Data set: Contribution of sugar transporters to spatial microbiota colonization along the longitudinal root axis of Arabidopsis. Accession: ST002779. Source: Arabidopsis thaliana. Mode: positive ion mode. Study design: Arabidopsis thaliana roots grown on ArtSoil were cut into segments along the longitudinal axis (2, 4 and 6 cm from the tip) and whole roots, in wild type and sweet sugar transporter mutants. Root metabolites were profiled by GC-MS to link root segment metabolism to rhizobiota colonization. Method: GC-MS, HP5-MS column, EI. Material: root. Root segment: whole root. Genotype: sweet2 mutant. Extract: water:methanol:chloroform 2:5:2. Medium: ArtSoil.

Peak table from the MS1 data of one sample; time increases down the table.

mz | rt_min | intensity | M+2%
204.1 | 17.29 | 5.5e3 | -
279.0 | 17.29 | 5.2e3 | -
475.0 | 17.29 | 5.0e3 | -
461.0 | 17.29 | 4.9e3 | -
489.1 | 17.29 | 4.9e3 | -
339.0 | 17.29 | 4.8e3 | -
535.0 | 17.29 | 4.4e3 | -
459.0 | 17.29 | 4.0e3 | -
413.1 | 17.29 | 2.9e3 | -
371.1 | 17.29 | 2.6e3 | -
250.9 | 17.29 | 2.6e3 | -
326.0 | 17.30 | 3.6e3 | -
144.1 | 17.31 | 4.1e3 | -
116.1 | 17.31 | 3.3e3 | -
174.1 | 17.31 | 3.6e3 | -
284.1 | 17.33 | 3.5e3 | -
331.1 | 17.38 | 8.0e3 | 19
368.1 | 17.39 | 4.2e3 | 17
161.0 | 17.39 | 2.5e3 | -
117.1 | 17.39 | 9.0e3 | -
116.0 | 17.39 | 4.0e3 | -
315.1 | 17.42 | 2.5e3 | -
393.1 | 17.55 | 3.8e3 | 17
203.0 | 17.56 | 2.9e3 | -
98.0 | 17.57 | 5.7e3 | -
85.0 | 17.58 | 3.7e3 | -
253.0 | 17.61 | 3.4e3 | -
156.0 | 17.61 | 2.9e3 | -
165.1 | 17.61 | 2.9e3 | -
342.1 | 17.62 | 4.9e3 | 19
205.1 | 17.62 | 5.1e3 | -
290.1 | 17.63 | 1.4e4 | 14
319.1 | 17.63 | 5.6e3 | -
131.0 | 17.66 | 9.7e3 | -
221.1 | 17.69 | 1.0e4 | 17
369.1 | 17.69 | 3.3e3 | 24
295.1 | 17.70 | 4.6e3 | -
319.1 | 17.72 | 2.5e3 | -
245.0 | 17.72 | 2.8e3 | -
355.3 | 17.79 | 5.0e3 | -
204.1 | 17.80 | 1.2e4 | -
219.0 | 17.82 | 2.7e3 | -
217.1 | 17.83 | 2.3e4 | -
218.1 | 17.83 | 7.1e3 | -
459.2 | 17.83 | 3.5e3 | -
449.2 | 17.83 | 2.7e3 | 28
101.0 | 17.83 | 3.0e3 | -
89.0 | 17.83 | 2.6e3 | -
129.0 | 17.83 | 7.7e3 | -
357.1 | 17.84 | 7.4e3 | 26
157.0 | 17.84 | 4.2e3 | -
314.1 | 17.84 | 3.7e3 | -
387.1 | 17.84 | 2.0e4 | 19
247.1 | 17.84 | 8.2e3 | -
160.0 | 17.84 | 5.0e3 | -
331.1 | 17.84 | 3.2e3 | -
471.1 | 17.84 | 2.7e3 | -
161.0 | 17.84 | 2.5e3 | -
129.0 | 17.91 | 1.8e4 | -
133.0 | 17.91 | 1.3e4 | -
103.0 | 17.91 | 9.5e3 | -
193.0 | 17.91 | 4.3e3 | -
229.0 | 17.91 | 2.8e3 | -
244.1 | 17.91 | 2.6e3 | -
269.0 | 17.91 | 2.5e3 | -
315.1 | 17.92 | 2.3e4 | 18
357.1 | 17.92 | 2.1e4 | 17
160.1 | 17.92 | 1.9e4 | -
131.0 | 17.92 | 1.5e4 | -
157.1 | 17.92 | 1.2e4 | -
471.2 | 17.92 | 9.5e3 | 25
161.1 | 17.92 | 9.2e3 | 24
331.1 | 17.92 | 8.9e3 | 19
101.0 | 17.92 | 6.9e3 | -
116.0 | 17.92 | 5.9e3 | -
211.0 | 17.92 | 5.6e3 | -
117.0 | 17.92 | 5.6e3 | -
283.0 | 17.92 | 5.1e3 | -
186.1 | 17.92 | 4.8e3 | -
231.0 | 17.92 | 4.7e3 | -
230.1 | 17.92 | 4.5e3 | -
89.0 | 17.92 | 4.3e3 | -
189.0 | 17.92 | 4.3e3 | -
203.1 | 17.92 | 3.8e3 | -
105.0 | 17.92 | 3.7e3 | -
143.0 | 17.92 | 3.7e3 | -
158.0 | 17.92 | 3.6e3 | -
243.1 | 17.92 | 3.6e3 | -
225.0 | 17.92 | 3.4e3 | -
286.1 | 17.92 | 3.2e3 | -
341.0 | 17.92 | 3.1e3 | -
135.0 | 17.92 | 3.1e3 | -
274.1 | 17.92 | 3.0e3 | -
376.1 | 17.92 | 3.0e3 | 17
228.0 | 17.92 | 2.8e3 | -
216.1 | 17.92 | 2.7e3 | -
314.1 | 17.92 | 1.2e4 | -
191.0 | 17.92 | 1.1e4 | -
204.1 | 17.92 | 9.5e3 | -
130.1 | 17.92 | 6.2e3 | -
205.1 | 17.92 | 4.8e3 | -
407.2 | 17.92 | 3.7e3 | 25
305.1 | 17.92 | 3.2e3 | -
470.1 | 17.99 | 2.7e3 | -
267.1 | 18.01 | 3.4e3 | -
285.2 | 18.02 | 5.0e3 | -
245.0 | 18.02 | 3.5e3 | -
417.2 | 18.02 | 4.2e3 | 26
299.1 | 18.05 | 1.7e4 | 13
315.1 | 18.05 | 6.9e3 | 18
247.1 | 18.05 | 5.5e3 | -
157.0 | 18.05 | 2.7e3 | -
314.1 | 18.05 | 2.6e3 | -
387.2 | 18.05 | 1.4e4 | 22
357.1 | 18.05 | 4.4e3 | 19
217.1 | 18.18 | 1.8e4 | -
204.1 | 18.18 | 1.3e4 | -
292.1 | 18.18 | 4.4e3 | -
219.1 | 18.18 | 4.2e3 | -
375.1 | 18.18 | 3.1e3 | -
305.1 | 18.18 | 4.2e3 | -
239.1 | 18.20 | 6.7e3 | -
371.1 | 18.24 | 4.6e3 | -
280.1 | 18.24 | 3.6e3 | -
248.9 | 18.24 | 3.5e3 | -
87.0 | 18.24 | 3.5e3 | -
385.0 | 18.24 | 3.3e3 | -
340.0 | 18.24 | 3.0e3 | -
353.1 | 18.24 | 2.6e3 | -
415.1 | 18.24 | 2.2e4 | -
267.0 | 18.24 | 2.1e4 | 21
401.0 | 18.24 | 1.9e4 | -
369.1 | 18.24 | 1.8e4 | -
327.0 | 18.24 | 1.6e4 | 24
325.0 | 18.24 | 1.4e4 | -
265.0 | 18.24 | 1.1e4 | -
133.0 | 18.24 | 1.1e4 | -
279.0 | 18.24 | 9.3e3 | -
131.0 | 18.24 | 8.6e3 | -
433.2 | 18.24 | 8.5e3 | 16
399.0 | 18.24 | 8.3e3 | -
370.1 | 18.24 | 7.9e3 | -
475.0 | 18.24 | 7.7e3 | -
339.0 | 18.24 | 7.2e3 | -
417.0 | 18.24 | 7.2e3 | 15
461.0 | 18.24 | 6.9e3 | -
145.1 | 18.24 | 6.1e3 | -
403.0 | 18.24 | 5.8e3 | 16
489.1 | 18.24 | 5.7e3 | -
459.0 | 18.24 | 5.2e3 | -
413.1 | 18.24 | 4.0e3 | -
477.0 | 18.24 | 3.5e3 | 19
250.9 | 18.24 | 3.3e3 | -
490.1 | 18.24 | 3.1e3 | -
285.0 | 18.24 | 2.9e3 | 13
491.1 | 18.24 | 2.8e3 | 19
323.0 | 18.24 | 2.7e3 | -
487.1 | 18.24 | 2.6e3 | -
205.1 | 18.24 | 1.8e4 | -
206.1 | 18.24 | 5.4e3 | -
219.1 | 18.24 | 4.9e3 | -
535.0 | 18.24 | 3.7e3 | -
473.1 | 18.24 | 2.6e3 | -
563.1 | 18.24 | 2.6e3 | -
191.0 | 18.25 | 2.4e4 | 21
103.0 | 18.25 | 1.1e4 | -
117.0 | 18.25 | 6.5e3 | -
305.1 | 18.25 | 5.6e3 | -
97.0 | 18.25 | 2.8e3 | -
331.1 | 18.25 | 1.4e4 | 20
307.1 | 18.25 | 8.2e3 | 18
259.1 | 18.25 | 7.6e3 | 16
421.2 | 18.25 | 7.3e3 | 20
319.1 | 18.25 | 7.2e3 | -
262.1 | 18.25 | 6.2e3 | -
320.1 | 18.25 | 2.9e3 | -
189.0 | 18.25 | 4.5e3 | -
169.0 | 18.25 | 2.5e3 | -
218.1 | 18.26 | 6.5e3 | -
204.1 | 18.27 | 1.5e4 | -
129.0 | 18.27 | 9.3e3 | -
387.1 | 18.27 | 7.0e3 | 23
299.0 | 18.27 | 1.3e4 | 14
315.0 | 18.27 | 3.5e3 | -
117.0 | 18.37 | 7.2e3 | -
132.0 | 18.37 | 4.0e3 | -
369.3 | 18.37 | 5.4e3 | 14
218.1 | 18.37 | 7.0e3 | -
404.1 | 18.39 | 3.5e3 | 22
331.1 | 18.41 | 3.1e3 | -
205.0 | 18.42 | 4.0e3 | -
307.1 | 18.42 | 3.9e3 | 12
319.1 | 18.42 | 3.3e3 | -
262.1 | 18.42 | 2.7e3 | -
307.1 | 18.47 | 2.5e3 | 24
205.1 | 18.48 | 3.7e3 | -
361.1 | 18.48 | 4.0e3 | -
204.1 | 18.48 | 1.1e4 | -
182.1 | 18.48 | 3.8e3 | -
169.0 | 18.48 | 2.7e3 | -
331.1 | 18.52 | 4.9e3 | -
197.0 | 18.52 | 5.8e3 | 17
233.1 | 18.52 | 3.3e3 | 21
271.1 | 18.52 | 2.7e3 | -
270.1 | 18.52 | 3.0e3 | -
246.1 | 18.55 | 2.8e3 | -
315.1 | 18.56 | 2.1e4 | 19
299.1 | 18.56 | 2.0e4 | 17
217.1 | 18.56 | 1.4e4 | -
387.1 | 18.56 | 1.2e4 | -
191.0 | 18.56 | 8.7e3 | -
305.1 | 18.56 | 3.3e3 | -
343.1 | 18.56 | 2.7e3 | -
389.1 | 18.56 | 5.9e3 | -
433.2 | 18.56 | 2.6e3 | 25
129.0 | 18.58 | 5.5e3 | -
105.0 | 18.58 | 2.8e3 | -
91.0 | 18.60 | 3.9e3 | -
369.1 | 18.63 | 3.2e3 | -
221.1 | 18.63 | 9.8e3 | 18
295.1 | 18.63 | 4.7e3 | -
204.1 | 18.65 | 1.6e4 | -
361.2 | 18.65 | 5.6e3 | 17
205.0 | 18.65 | 4.4e3 | -
218.1 | 18.66 | 4.7e3 | -
201.0 | 18.72 | 3.0e3 | -
360.1 | 18.77 | 7.3e3 | -
205.1 | 18.77 | 5.3e3 | -
245.1 | 18.77 | 3.2e3 | -
430.2 | 18.78 | 8.2e3 | 25
520.2 | 18.78 | 4.4e3 | 24
361.1 | 18.78 | 3.0e3 | -
165.1 | 18.89 | 5.2e3 | -
131.1 | 18.92 | 8.3e3 | -
204.1 | 18.95 | 2.5e4 | 13
361.2 | 18.96 | 1.3e4 | 20
275.1 | 18.96 | 2.8e3 | 17
289.1 | 19.01 | 2.7e3 | -
259.0 | 19.01 | 2.7e3 | -
407.1 | 19.01 | 2.6e3 | -
247.1 | 19.03 | 3.0e3 | -
191.0 | 19.04 | 1.4e4 | -
157.0 | 19.04 | 6.5e3 | -
130.0 | 19.04 | 5.8e3 | -
155.1 | 19.04 | 4.3e3 | -
115.0 | 19.04 | 3.6e3 | -
273.1 | 19.04 | 2.1e4 | 11
117.0 | 19.04 | 1.9e4 | -
363.2 | 19.04 | 1.8e4 | 19
218.1 | 19.04 | 9.8e3 | -
129.0 | 19.04 | 8.3e3 | -
319.1 | 19.04 | 8.3e3 | 20
231.1 | 19.04 | 7.2e3 | -
245.1 | 19.04 | 6.6e3 | -
257.1 | 19.04 | 5.8e3 | -
189.0 | 19.04 | 5.3e3 | -
183.1 | 19.04 | 4.9e3 | -
219.1 | 19.04 | 4.7e3 | -
229.1 | 19.04 | 4.6e3 | -
143.1 | 19.04 | 4.4e3 | -
232.1 | 19.04 | 3.3e3 | -
83.0 | 19.04 | 2.5e3 | -
383.4 | 19.04 | 8.1e3 | 14
116.0 | 19.07 | 2.9e3 | -
167.0 | 19.10 | 3.1e3 | -
271.1 | 19.10 | 6.4e3 | -
331.1 | 19.10 | 2.9e3 | -
173.0 | 19.10 | 2.8e3 | -
100.0 | 19.10 | 2.6e3 | -
361.2 | 19.11 | 2.2e4 | 19
172.1 | 19.11 | 1.2e4 | -
103.0 | 19.11 | 8.0e3 | -
169.0 | 19.11 | 6.3e3 | -
243.1 | 19.11 | 5.2e3 | -
200.1 | 19.11 | 3.6e3 | -
319.1 | 19.11 | 3.1e3 | -
289.1 | 19.11 | 3.8e3 | -
156.0 | 19.11 | 2.6e3 | -
145.1 | 19.13 | 8.5e3 | -
193.0 | 19.13 | 5.7e3 | -
327.0 | 19.13 | 2.2e4 | 20
325.0 | 19.13 | 1.7e4 | -
205.0 | 19.13 | 1.4e4 | -
191.0 | 19.13 | 1.3e4 | -
399.0 | 19.13 | 1.2e4 | -
131.0 | 19.13 | 1.1e4 | -
475.0 | 19.13 | 9.3e3 | -
461.0 | 19.13 | 9.2e3 | -
459.0 | 19.13 | 6.2e3 | -
535.0 | 19.13 | 5.3e3 | -
206.1 | 19.13 | 5.1e3 | -
249.0 | 19.13 | 4.5e3 | -
251.0 | 19.13 | 4.1e3 | -
353.0 | 19.13 | 3.7e3 | -
477.0 | 19.13 | 3.5e3 | 16
487.1 | 19.13 | 3.4e3 | -
323.0 | 19.13 | 3.1e3 | -
463.0 | 19.13 | 3.1e3 | 20
285.0 | 19.13 | 2.9e3 | -
87.0 | 19.13 | 2.9e3 | -
491.1 | 19.13 | 2.8e3 | 18
163.0 | 19.13 | 2.5e3 | -
383.0 | 19.13 | 2.5e3 | -
265.0 | 19.13 | 1.6e4 | -
279.0 | 19.13 | 1.2e4 | -
339.0 | 19.13 | 1.1e4 | -
133.0 | 19.13 | 1.1e4 | -
489.1 | 19.13 | 8.9e3 | -
577.2 | 19.13 | 8.7e3 | -
413.1 | 19.13 | 5.3e3 | -
219.1 | 19.13 | 4.3e3 | -
385.0 | 19.13 | 4.3e3 | -
579.2 | 19.13 | 3.7e3 | 26
473.0 | 19.13 | 3.4e3 | -
192.0 | 19.13 | 3.2e3 | -
533.0 | 19.13 | 3.1e3 | -
563.1 | 19.13 | 2.7e3 | -
387.0 | 19.13 | 2.5e3 | 28
91.0 | 19.25 | 4.2e3 | -
217.1 | 19.26 | 1.4e4 | -
175.0 | 19.26 | 2.5e3 | -
204.1 | 19.26 | 1.3e4 | -
205.1 | 19.26 | 4.0e3 | -
361.1 | 19.28 | 3.4e3 | -
183.0 | 19.28 | 4.1e3 | -
331.1 | 19.28 | 3.6e3 | -
219.0 | 19.29 | 2.6e3 | -
129.0 | 19.32 | 6.8e3 | -
91.0 | 19.32 | 6.5e3 | -
206.1 | 19.32 | 4.8e3 | -
371.3 | 19.34 | 8.1e3 | 11
361.1 | 19.46 | 5.4e3 | -
267.0 | 19.46 | 2.9e3 | -
295.1 | 19.51 | 4.7e3 | -
70.1 | 19.51 | 3.0e3 | -
212.1 | 19.51 | 3.0e3 | -
221.1 | 19.51 | 9.8e3 | 16
445.2 | 19.51 | 3.4e3 | 26
68.0 | 19.51 | 3.4e3 | -
369.1 | 19.51 | 3.4e3 | -
346.1 | 19.51 | 3.1e3 | -
218.1 | 19.51 | 2.2e4 | -
246.1 | 19.51 | 1.7e4 | 18
232.1 | 19.51 | 1.4e4 | 12
191.0 | 19.51 | 8.9e3 | -
345.2 | 19.51 | 7.8e3 | -
128.1 | 19.51 | 6.6e3 | -
355.1 | 19.51 | 5.8e3 | 27
260.1 | 19.51 | 5.1e3 | 16
258.1 | 19.51 | 4.0e3 | -
214.1 | 19.51 | 3.6e3 | -
157.1 | 19.51 | 3.4e3 | -
158.0 | 19.51 | 3.0e3 | -
374.2 | 19.51 | 2.9e3 | -
116.0 | 19.51 | 2.8e3 | -
220.0 | 19.51 | 2.8e3 | -
102.0 | 19.51 | 2.5e3 | -
219.1 | 19.52 | 7.1e3 | -
373.2 | 19.52 | 5.6e3 | -
273.1 | 19.52 | 4.5e3 | -
142.1 | 19.52 | 4.4e3 | -
283.1 | 19.52 | 3.0e3 | -
100.0 | 19.52 | 2.8e3 | -
245.1 | 19.52 | 2.6e3 | -
316.1 | 19.53 | 3.5e3 | -
117.0 | 19.58 | 1.1e4 | -
132.0 | 19.58 | 6.5e3 | -
145.0 | 19.58 | 5.2e3 | -
397.3 | 19.59 | 8.3e3 | 12
412.4 | 19.59 | 2.7e3 | -
361.1 | 19.60 | 3.1e3 | -
129.0 | 19.64 | 1.2e4 | -
204.1 | 19.67 | 8.4e3 | -
204.1 | 19.76 | 8.0e3 | -
361.1 | 19.76 | 3.0e3 | -
227.1 | 19.76 | 3.8e3 | -
129.0 | 19.77 | 1.5e4 | -
83.0 | 19.95 | 3.7e3 | -
177.0 | 19.96 | 1.2e4 | -
113.0 | 19.96 | 1.0e4 | -
173.0 | 19.96 | 9.7e3 | -
127.0 | 19.96 | 9.7e3 | -
436.2 | 19.96 | 9.3e3 | -
255.0 | 19.96 | 8.0e3 | -
234.1 | 19.96 | 5.8e3 | -
187.0 | 19.96 | 5.2e3 | -
139.0 | 19.96 | 5.2e3 | -
335.1 | 19.96 | 4.2e3 | -
256.1 | 19.96 | 3.8e3 | -
67.0 | 19.96 | 3.0e3 | -
178.0 | 19.96 | 2.8e3 | -
206.1 | 19.96 | 2.4e4 | -
247.1 | 19.96 | 2.2e4 | 27
347.1 | 19.96 | 2.0e4 | 28
145.1 | 19.96 | 2.0e4 | -
306.1 | 19.96 | 1.8e4 | -
241.1 | 19.96 | 1.8e4 | -
232.1 | 19.96 | 1.8e4 | -
293.1 | 19.96 | 1.7e4 | -
233.1 | 19.96 | 1.6e4 | -
